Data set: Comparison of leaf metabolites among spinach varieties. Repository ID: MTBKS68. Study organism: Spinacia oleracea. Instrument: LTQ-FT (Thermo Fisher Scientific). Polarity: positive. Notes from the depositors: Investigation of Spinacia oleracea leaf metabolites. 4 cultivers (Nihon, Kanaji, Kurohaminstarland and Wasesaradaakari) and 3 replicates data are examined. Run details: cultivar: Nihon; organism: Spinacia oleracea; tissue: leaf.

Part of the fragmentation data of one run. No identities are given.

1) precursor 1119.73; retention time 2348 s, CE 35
#mass,intensity
810.44,122
839.47,878
938.89,184
1091.56,335
1103.90,999

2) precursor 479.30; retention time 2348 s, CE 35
#mass,intensity
337.38,178
338.27,999
461.21,46

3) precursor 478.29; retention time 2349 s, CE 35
#mass,intensity
337.25,999
460.10,33

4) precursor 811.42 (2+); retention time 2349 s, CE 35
#mass,intensity
666.46,134
680.37,706
722.80,110
736.73,999
737.50,433
788.32,197
789.08,87
793.53,86
1164.51,102
1165.50,193

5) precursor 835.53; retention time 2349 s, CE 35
#mass,intensity
682.43,165
695.86,421
738.91,303
752.82,511
753.95,182
794.92,228
803.06,999
803.92,153
817.70,225
825.94,169

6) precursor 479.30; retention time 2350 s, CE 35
#mass,intensity
337.50,227
338.30,999
461.12,44

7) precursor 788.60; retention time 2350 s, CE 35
#mass,intensity
503.31,401
505.74,562
523.41,387
603.46,999
626.13,305
680.24,354
707.43,568
733.32,555
736.97,770
751.43,350

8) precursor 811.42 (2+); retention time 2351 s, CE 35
#mass,intensity
666.36,221
680.36,670
722.96,152
728.33,80
736.77,999
737.46,320
788.35,135
1066.49,72
1165.51,180
1222.61,73

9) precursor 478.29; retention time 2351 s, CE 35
#mass,intensity
337.24,999

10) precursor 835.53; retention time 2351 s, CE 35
#mass,intensity
682.21,176
695.98,560
696.74,268
738.93,422
752.89,585
753.50,149
794.24,590
802.78,999
803.65,251
817.01,232

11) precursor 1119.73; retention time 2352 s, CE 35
#mass,intensity
676.32,78
720.61,434
725.14,192
909.18,38
976.14,172
1009.86,847
1057.18,86
1103.81,999

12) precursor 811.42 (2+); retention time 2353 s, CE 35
#mass,intensity
666.20,133
680.22,420
681.00,107
722.79,90
736.95,999
788.50,160
793.55,65
1066.47,68
1165.53,174
1222.53,70

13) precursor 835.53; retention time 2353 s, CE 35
#mass,intensity
682.46,100
687.94,90
696.49,499
739.42,96
752.78,399
781.33,82
793.76,81
794.50,90
803.04,999
817.25,117

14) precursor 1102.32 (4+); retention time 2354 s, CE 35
#mass,intensity
485.20,216
486.15,207
608.41,109
647.30,207
648.23,235
665.22,670
666.31,999
892.35,129
989.54,113
1084.47,560

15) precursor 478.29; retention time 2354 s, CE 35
#mass,intensity
337.27,999
460.11,43

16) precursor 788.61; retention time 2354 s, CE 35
#mass,intensity
524.76,315
525.46,584
559.02,458
599.13,414
608.26,999
632.69,172
665.63,405
737.25,248
770.19,349
770.91,307

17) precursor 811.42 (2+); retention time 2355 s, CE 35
#mass,intensity
666.20,137
680.19,491
680.86,83
723.02,121
736.71,999
737.44,229
788.40,196
1066.54,71
1164.55,89
1165.53,155

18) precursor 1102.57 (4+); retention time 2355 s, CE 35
#mass,intensity
485.26,194
486.29,315
647.26,338
648.37,308
665.25,882
666.30,999
892.62,154
1044.50,218
1084.10,154
1084.72,576

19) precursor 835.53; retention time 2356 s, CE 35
#mass,intensity
548.06,267
696.25,503
696.91,169
752.96,576
794.00,316
794.98,281
802.79,999
803.50,391
811.14,92
818.27,146

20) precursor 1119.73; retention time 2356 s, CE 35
#mass,intensity
941.24,34
992.26,32
1025.18,405
1069.41,138
1075.73,77
1100.30,292
1103.97,999

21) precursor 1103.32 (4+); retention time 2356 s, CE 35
#mass,intensity
485.19,200
486.34,232
647.21,210
648.30,352
665.31,587
666.33,999
892.34,162
893.42,132
1044.27,539
1084.44,728

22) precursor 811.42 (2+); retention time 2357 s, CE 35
#mass,intensity
666.19,167
680.22,524
681.00,133
722.84,131
736.77,999
737.51,279
788.23,151
793.53,97
1164.55,99
1165.50,157

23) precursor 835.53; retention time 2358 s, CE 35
#mass,intensity
674.12,243
682.24,350
695.65,231
696.51,882
739.30,253
753.01,702
794.06,460
803.18,999
813.31,215
818.01,276

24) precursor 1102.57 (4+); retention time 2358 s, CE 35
#mass,intensity
485.26,116
486.20,136
647.19,177
648.38,223
665.19,521
666.33,999
835.00,89
892.20,129
1044.41,277
1084.51,383

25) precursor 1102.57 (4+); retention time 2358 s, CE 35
#mass,intensity
485.35,280
486.42,202
647.23,184
648.26,350
665.16,657
666.24,999
892.71,160
971.56,182
1044.43,237
1084.55,887

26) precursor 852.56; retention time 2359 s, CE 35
#mass,intensity
243.12,518
357.37,729
477.95,574
498.72,968
511.32,430
681.80,968
723.18,422
733.54,999
777.77,707
778.55,908

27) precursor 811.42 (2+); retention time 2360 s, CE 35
#mass,intensity
666.33,165
680.21,581
681.04,184
722.98,193
736.70,999
737.44,380
788.45,311
793.73,173
1165.53,225
1222.53,111

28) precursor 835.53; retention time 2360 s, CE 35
#mass,intensity
686.85,201
696.19,408
752.80,999
753.50,295
794.47,661
802.95,937
803.87,192
816.93,148
817.88,176
818.74,138

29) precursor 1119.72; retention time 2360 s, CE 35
#mass,intensity
790.28,178
799.46,145
812.18,172
1024.76,586
1093.47,58
1099.37,880
1101.75,230
1103.88,999

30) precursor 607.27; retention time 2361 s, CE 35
#mass,intensity
363.23,73
395.21,999
396.20,58

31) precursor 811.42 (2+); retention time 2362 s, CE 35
#mass,intensity
666.14,115
680.24,576
680.97,123
722.89,109
736.73,999
737.49,311
788.43,205
1164.65,99
1165.54,188
1222.52,98

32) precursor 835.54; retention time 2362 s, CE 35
#mass,intensity
554.42,482
683.02,472
696.20,559
696.84,620
753.01,628
793.95,678
794.94,293
803.04,999
804.04,445
817.79,277

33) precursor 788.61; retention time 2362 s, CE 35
#mass,intensity
330.95,182
354.11,310
465.38,223
575.49,173
614.97,204
625.38,528
680.38,242
736.73,999
742.25,276
770.29,680

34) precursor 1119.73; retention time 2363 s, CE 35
#mass,intensity
529.57,61
600.24,94
656.73,71
794.18,179
1009.69,999
1091.54,316

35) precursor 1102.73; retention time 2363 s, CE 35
#mass,intensity
339.16,95
485.17,228
486.24,333
607.25,131
647.30,196
648.43,314
665.19,799
666.25,999
1044.36,202
1084.62,591

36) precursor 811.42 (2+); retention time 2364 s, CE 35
#mass,intensity
666.19,147
680.24,536
681.00,158
722.75,149
736.31,233
736.97,999
788.47,228
1066.55,89
1164.50,108
1165.54,216

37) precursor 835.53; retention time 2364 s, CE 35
#mass,intensity
503.31,207
696.31,550
736.38,274
752.64,509
794.02,587
794.84,482
802.89,999
803.71,430
817.73,280
818.40,220

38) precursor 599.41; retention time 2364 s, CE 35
#mass,intensity
203.17,110
221.15,999
247.15,141
299.30,155
391.23,328
419.30,119
427.37,217
507.38,270
563.51,97
581.42,444

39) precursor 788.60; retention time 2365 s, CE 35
#mass,intensity
506.32,495
508.34,614
553.59,790
575.58,489
608.29,620
680.44,999
737.44,632
752.85,855
766.71,984
770.33,583

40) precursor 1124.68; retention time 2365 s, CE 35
#mass,intensity
995.65,64
1038.71,36
1066.55,999
1106.64,237

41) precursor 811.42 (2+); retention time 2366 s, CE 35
#mass,intensity
666.21,211
680.17,691
681.00,163
722.80,171
736.74,999
737.44,377
788.48,267
793.47,142
1165.49,244
1222.55,109

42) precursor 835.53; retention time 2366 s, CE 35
#mass,intensity
473.29,175
548.61,349
682.32,410
696.15,547
752.75,428
753.35,756
794.39,276
803.11,999
813.22,189
817.09,252

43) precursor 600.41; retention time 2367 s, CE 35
#mass,intensity
203.08,161
221.18,999
222.19,463
391.20,222
392.35,390
428.30,181
507.49,250
508.43,300
581.30,218
582.34,508

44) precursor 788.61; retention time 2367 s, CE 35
#mass,intensity
369.22,231
547.84,999
596.09,307
608.33,521
626.30,249
700.01,205
707.47,212
736.92,443
764.87,444
770.26,495

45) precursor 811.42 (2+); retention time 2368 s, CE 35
#mass,intensity
666.16,160
680.33,617
722.76,124
736.78,999
737.45,347
788.50,225
793.97,88
1164.57,110
1165.56,209
1222.55,84

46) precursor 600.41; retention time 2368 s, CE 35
#mass,intensity
203.29,123
221.16,999
222.23,384
391.32,142
392.27,231
420.35,131
427.34,127
428.33,213
508.30,244
582.33,359

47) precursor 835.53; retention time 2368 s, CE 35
#mass,intensity
681.75,167
682.79,210
696.17,361
696.79,310
744.07,179
753.25,324
794.35,475
802.82,999
803.69,297
818.24,285

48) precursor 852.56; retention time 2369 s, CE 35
#mass,intensity
525.74,518
533.17,492
680.02,682
741.77,245
772.49,999
798.71,227
803.35,317
821.51,346
834.92,700
842.68,293

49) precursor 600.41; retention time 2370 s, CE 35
#mass,intensity
221.18,999
222.19,352
391.23,273
392.23,209
427.28,181
428.43,167
507.22,290
508.37,243
581.37,479
582.36,449

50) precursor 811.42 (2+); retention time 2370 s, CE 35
#mass,intensity
666.15,139
679.76,131
680.48,546
723.08,135
736.73,999
737.46,272
788.41,246
1164.61,127
1165.54,179
1222.46,77

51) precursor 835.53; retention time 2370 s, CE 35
#mass,intensity
682.62,143
696.40,638
730.04,170
752.62,397
753.29,362
785.64,158
794.10,284
794.93,209
802.82,999
817.68,192

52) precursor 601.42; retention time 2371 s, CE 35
#mass,intensity
221.18,999
222.17,835
223.24,387
391.63,218
392.48,225
393.35,278
429.31,332
508.32,279
509.24,412
583.35,893

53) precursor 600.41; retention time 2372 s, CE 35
#mass,intensity
203.20,162
221.15,999
222.23,334
391.15,330
392.36,305
427.32,188
507.31,247
508.36,248
581.33,352
582.33,437

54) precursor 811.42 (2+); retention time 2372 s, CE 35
#mass,intensity
666.22,111
680.24,434
680.99,111
722.71,90
728.09,61
736.90,999
788.53,186
793.61,72
1164.48,84
1165.57,154

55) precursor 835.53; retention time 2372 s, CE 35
#mass,intensity
553.63,156
696.07,168
752.72,403
794.29,112
794.91,155
802.96,999
803.76,170
812.94,88
817.26,181
818.08,97

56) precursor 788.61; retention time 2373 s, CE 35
#mass,intensity
504.41,349
505.49,268
506.46,340
608.39,999
666.90,358
729.57,355
736.31,277
737.50,316
769.18,318
770.33,594

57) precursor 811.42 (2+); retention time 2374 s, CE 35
#mass,intensity
666.41,258
680.20,653
681.09,183
723.02,109
736.71,999
737.41,462
788.37,174
793.65,130
1164.54,107
1165.51,173

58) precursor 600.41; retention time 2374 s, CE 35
#mass,intensity
221.16,999
222.26,399
391.26,311
392.33,241
427.36,117
428.35,117
507.26,155
508.33,389
581.32,145
582.35,434

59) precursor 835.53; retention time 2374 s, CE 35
#mass,intensity
553.52,102
682.87,136
695.93,286
696.79,252
738.78,195
752.32,69
753.05,303
794.42,360
803.09,999
816.91,194

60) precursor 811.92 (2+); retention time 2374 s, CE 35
#mass,intensity
680.13,350
680.93,506
723.48,192
736.65,461
737.33,999
737.93,272
788.82,192
794.06,182
1165.46,140
1166.53,158
